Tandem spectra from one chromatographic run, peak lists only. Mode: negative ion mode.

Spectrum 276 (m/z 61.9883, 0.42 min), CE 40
Mass,Relative intensity
61.9884,100

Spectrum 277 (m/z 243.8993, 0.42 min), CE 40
Mass,Relative intensity
243.8994,38
202.0789,6
197.9064,25
151.9135,3
119.9239,2
61.9884,100

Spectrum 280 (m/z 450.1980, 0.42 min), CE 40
Mass,Relative intensity
202.0788,3
61.9883,100

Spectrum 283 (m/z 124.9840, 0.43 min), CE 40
Mass,Relative intensity
61.9884,100

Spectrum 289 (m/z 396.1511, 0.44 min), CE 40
Mass,Relative intensity
396.1464,1
311.1691,5
203.0819,4
202.0789,26
61.9884,100

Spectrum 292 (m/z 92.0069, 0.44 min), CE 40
Mass,Relative intensity
89.0253,2
46.0016,96
44.9982,100
43.0523,2

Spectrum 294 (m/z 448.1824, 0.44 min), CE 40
Mass,Relative intensity
202.0787,2
61.9883,100

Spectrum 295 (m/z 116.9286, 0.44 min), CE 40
Mass,Relative intensity
116.9286,100
99.9258,14
73.0293,1
58.9227,1

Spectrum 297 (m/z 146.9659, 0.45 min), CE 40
Mass,Relative intensity
146.9660,7
102.9316,6
100.9339,1
61.9884,100

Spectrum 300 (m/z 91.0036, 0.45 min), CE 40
Mass,Relative intensity
44.9982,100

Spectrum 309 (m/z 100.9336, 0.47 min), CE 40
Mass,Relative intensity
100.9336,100
83.9309,1

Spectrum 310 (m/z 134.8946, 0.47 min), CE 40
Mass,Relative intensity
134.8947,100
99.9258,3

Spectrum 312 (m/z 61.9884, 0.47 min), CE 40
Mass,Relative intensity
61.9884,100

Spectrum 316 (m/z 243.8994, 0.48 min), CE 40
Mass,Relative intensity
243.8994,39
203.0836,9
202.0788,54
197.9063,27
151.9136,3
119.9229,2
61.9884,100

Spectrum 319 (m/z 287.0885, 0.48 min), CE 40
Mass,Relative intensity
241.0831,70
224.9875,4
203.0828,11
202.1033,4
202.0790,100
116.9283,22
112.9858,7
100.9339,15
61.9884,6

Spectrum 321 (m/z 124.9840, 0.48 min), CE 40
Mass,Relative intensity
96.9603,1
61.9884,100
46.0969,1

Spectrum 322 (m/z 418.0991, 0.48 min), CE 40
Mass,Relative intensity
203.0837,2
202.0788,17
146.9660,2
61.9884,100

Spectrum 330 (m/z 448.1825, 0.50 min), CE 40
Mass,Relative intensity
202.0790,4
61.9884,100

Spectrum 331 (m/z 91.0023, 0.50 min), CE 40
Mass,Relative intensity
80.2092,2
73.1312,2
67.1982,2
46.0016,100
44.9982,94

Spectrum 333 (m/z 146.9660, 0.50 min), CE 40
Mass,Relative intensity
146.9659,7
117.9193,1
102.9316,10
100.9334,2
61.9884,100

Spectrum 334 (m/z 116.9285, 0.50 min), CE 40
Mass,Relative intensity
116.9286,100
99.9258,15
89.0242,1
73.0294,2

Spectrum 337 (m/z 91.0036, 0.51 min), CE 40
Mass,Relative intensity
44.9982,100

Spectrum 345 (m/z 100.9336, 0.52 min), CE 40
Mass,Relative intensity
100.9336,100
83.9310,1

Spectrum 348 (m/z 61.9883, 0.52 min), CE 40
Mass,Relative intensity
61.9884,100

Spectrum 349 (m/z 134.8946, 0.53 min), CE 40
Mass,Relative intensity
134.8947,100
99.9258,2

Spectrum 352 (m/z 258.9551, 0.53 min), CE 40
Mass,Relative intensity
258.9550,26
203.0827,17
202.0789,100
196.9557,6
191.0724,5
173.9632,6
152.9647,6
150.0443,4
117.9588,5
116.9286,98
100.9340,11
99.9261,11
97.0298,5
61.9884,24

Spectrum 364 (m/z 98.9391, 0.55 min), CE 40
Mass,Relative intensity
98.9392,100
71.0140,3
42.0636,1

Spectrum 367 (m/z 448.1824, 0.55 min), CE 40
Mass,Relative intensity
203.0824,1
202.0790,6
61.9884,100

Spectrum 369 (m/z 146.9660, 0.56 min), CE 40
Mass,Relative intensity
146.9661,7
102.9316,19
101.9338,1
100.9337,4
61.9884,100
59.0138,1

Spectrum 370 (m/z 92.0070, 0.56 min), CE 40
Mass,Relative intensity
46.0016,98
44.9982,100
42.5521,2
41.8842,2
40.4626,2

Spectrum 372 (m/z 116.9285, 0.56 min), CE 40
Mass,Relative intensity
116.9286,100
99.9258,12
73.0296,1

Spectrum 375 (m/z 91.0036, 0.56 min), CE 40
Mass,Relative intensity
44.9982,100

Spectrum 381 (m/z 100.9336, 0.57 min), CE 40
Mass,Relative intensity
100.9336,100
83.9306,1

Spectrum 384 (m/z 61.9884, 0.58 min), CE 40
Mass,Relative intensity
61.9884,100

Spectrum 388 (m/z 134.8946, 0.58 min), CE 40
Mass,Relative intensity
134.8947,100
99.9259,3

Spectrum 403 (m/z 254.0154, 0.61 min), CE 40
Mass,Relative intensity
203.0837,8
202.0788,46
67.0750,1
61.9884,100

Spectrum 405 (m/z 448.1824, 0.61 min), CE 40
Mass,Relative intensity
203.0823,2
202.0789,11
61.9884,100

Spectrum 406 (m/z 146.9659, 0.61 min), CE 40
Mass,Relative intensity
146.9661,6
102.9315,15
101.9339,1
100.9336,3
61.9884,100
59.0138,2

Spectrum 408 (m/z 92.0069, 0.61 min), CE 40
Mass,Relative intensity
82.9292,2
46.0016,100
44.9982,95

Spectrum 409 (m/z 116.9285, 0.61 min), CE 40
Mass,Relative intensity
116.9286,100
99.9259,12
73.0297,1

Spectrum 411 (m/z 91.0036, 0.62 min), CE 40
Mass,Relative intensity
44.9982,100

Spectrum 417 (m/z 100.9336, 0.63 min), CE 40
Mass,Relative intensity
100.9336,100
83.9309,1

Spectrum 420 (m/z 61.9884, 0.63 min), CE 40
Mass,Relative intensity
61.9884,100

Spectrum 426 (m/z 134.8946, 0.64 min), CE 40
Mass,Relative intensity
134.8947,100
99.9258,3

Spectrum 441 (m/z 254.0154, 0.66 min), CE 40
Mass,Relative intensity
227.0579,2
203.0827,2
202.0788,12
173.0088,1
61.9884,100

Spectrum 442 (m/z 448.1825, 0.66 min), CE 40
Mass,Relative intensity
203.0822,1
202.0787,7
61.9884,100

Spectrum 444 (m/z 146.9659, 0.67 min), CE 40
Mass,Relative intensity
146.9661,7
117.9194,2
102.9315,13
100.9338,3
61.9884,100
59.0138,2

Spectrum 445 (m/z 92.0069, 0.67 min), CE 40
Mass,Relative intensity
80.4470,2
66.6314,2
56.3779,2
54.2589,2
46.0016,94
44.9982,100

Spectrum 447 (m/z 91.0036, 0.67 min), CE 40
Mass,Relative intensity
44.9982,100

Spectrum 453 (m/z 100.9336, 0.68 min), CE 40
Mass,Relative intensity
100.9336,100
83.9307,1

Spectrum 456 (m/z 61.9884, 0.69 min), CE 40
Mass,Relative intensity
61.9884,100

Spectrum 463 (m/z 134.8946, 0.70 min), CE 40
Mass,Relative intensity
134.8947,100
99.9258,3

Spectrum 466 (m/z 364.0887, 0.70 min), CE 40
Mass,Relative intensity
203.0833,3
202.1032,1
202.0789,21
61.9884,100

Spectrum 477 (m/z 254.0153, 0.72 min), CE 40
Mass,Relative intensity
202.0789,4
173.0092,2
61.9884,100

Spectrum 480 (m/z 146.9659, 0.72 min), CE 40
Mass,Relative intensity
146.9660,7
102.9315,12
100.9335,3
61.9884,100

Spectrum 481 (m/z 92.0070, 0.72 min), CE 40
Mass,Relative intensity
58.8032,2
46.0016,89
45.8486,2
44.9982,100

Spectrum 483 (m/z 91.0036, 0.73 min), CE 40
Mass,Relative intensity
44.9982,100

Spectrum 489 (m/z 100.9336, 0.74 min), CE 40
Mass,Relative intensity
100.9336,100
83.9310,1

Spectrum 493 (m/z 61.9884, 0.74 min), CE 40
Mass,Relative intensity
61.9884,100

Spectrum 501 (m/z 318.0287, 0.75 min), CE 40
Mass,Relative intensity
318.0287,100
282.0077,9
251.9970,16
238.0175,12
236.0020,8
212.0021,4
208.0068,6
202.0789,12
153.9603,3
126.9492,3
125.9653,4
116.9286,89
100.9336,19
99.9258,5

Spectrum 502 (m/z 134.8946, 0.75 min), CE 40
Mass,Relative intensity
134.8948,100
108.0404,3
107.0361,1
99.9258,2
93.0287,1

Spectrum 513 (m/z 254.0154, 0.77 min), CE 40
Mass,Relative intensity
218.1036,2
202.0787,3
88.0404,1
61.9884,100

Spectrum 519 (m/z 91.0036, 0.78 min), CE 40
Mass,Relative intensity
44.9982,100

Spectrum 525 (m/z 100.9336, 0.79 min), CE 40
Mass,Relative intensity
100.9337,100
83.9308,1

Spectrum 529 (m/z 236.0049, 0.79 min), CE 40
Mass,Relative intensity
202.0789,6
173.0092,2
142.9986,7
61.9884,100

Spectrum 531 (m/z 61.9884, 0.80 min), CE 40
Mass,Relative intensity
61.9884,100

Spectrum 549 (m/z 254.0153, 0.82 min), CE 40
Mass,Relative intensity
202.0789,4
61.9884,100

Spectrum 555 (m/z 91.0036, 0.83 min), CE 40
Mass,Relative intensity
44.9982,100

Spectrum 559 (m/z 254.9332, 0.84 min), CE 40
Mass,Relative intensity
202.0789,4
80.9168,61
78.9188,1
62.9922,2
62.9855,5
61.9884,100

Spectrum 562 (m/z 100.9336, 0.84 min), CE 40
Mass,Relative intensity
100.9336,100
83.9309,1

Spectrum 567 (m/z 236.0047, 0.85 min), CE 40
Mass,Relative intensity
202.0789,4
173.0092,1
142.9986,7
61.9884,100

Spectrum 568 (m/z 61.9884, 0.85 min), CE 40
Mass,Relative intensity
61.9884,100

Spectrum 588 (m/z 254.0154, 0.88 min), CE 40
Mass,Relative intensity
202.0788,4
61.9884,100

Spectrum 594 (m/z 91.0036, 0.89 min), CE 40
Mass,Relative intensity
44.9982,100

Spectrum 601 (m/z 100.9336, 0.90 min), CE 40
Mass,Relative intensity
100.9336,100
83.9310,1

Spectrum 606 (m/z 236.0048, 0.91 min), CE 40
Mass,Relative intensity
202.0787,4
173.0088,1
142.9986,7
61.9883,100

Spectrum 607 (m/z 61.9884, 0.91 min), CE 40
Mass,Relative intensity
61.9884,100

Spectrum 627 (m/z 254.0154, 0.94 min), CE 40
Mass,Relative intensity
202.0788,5
61.9883,100

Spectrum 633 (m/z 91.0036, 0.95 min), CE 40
Mass,Relative intensity
44.9982,100

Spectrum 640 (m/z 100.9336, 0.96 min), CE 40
Mass,Relative intensity
100.9336,100
83.9310,1

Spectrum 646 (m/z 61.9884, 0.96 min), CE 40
Mass,Relative intensity
61.9884,100

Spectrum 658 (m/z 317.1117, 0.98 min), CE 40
Mass,Relative intensity
271.1066,6
202.0790,8
134.0472,100

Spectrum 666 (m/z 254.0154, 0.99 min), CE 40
Mass,Relative intensity
202.0789,5
61.9884,100

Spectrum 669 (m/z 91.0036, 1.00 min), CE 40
Mass,Relative intensity
44.9982,100

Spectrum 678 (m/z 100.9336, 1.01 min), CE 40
Mass,Relative intensity
100.9336,100
83.9311,1

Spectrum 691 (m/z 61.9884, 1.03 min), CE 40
Mass,Relative intensity
61.9884,100

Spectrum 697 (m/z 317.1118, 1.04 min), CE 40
Mass,Relative intensity
271.1070,6
203.0819,2
202.0789,10
134.0473,100

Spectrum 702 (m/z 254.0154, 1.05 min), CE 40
Mass,Relative intensity
203.0824,1
202.0788,12
61.9884,100

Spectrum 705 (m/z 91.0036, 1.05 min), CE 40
Mass,Relative intensity
44.9982,100

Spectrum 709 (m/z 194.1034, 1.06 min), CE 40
Mass,Relative intensity
44.9982,100

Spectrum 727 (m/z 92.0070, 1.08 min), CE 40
Mass,Relative intensity
61.0207,4
46.0016,100
44.9982,88

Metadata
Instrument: Thermo Orbitrap Exploris 240
This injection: run type: pooled QC; tissue factor: Pooled Sample; treatment factor: No Treatment; chromatography: HILIC; Acquity BEH (50 mm length × 2.1 mm i.d. 1.7 µm particle size); material: Plant
Dataset: Untargeted analysis of Gastrolobium bilobum
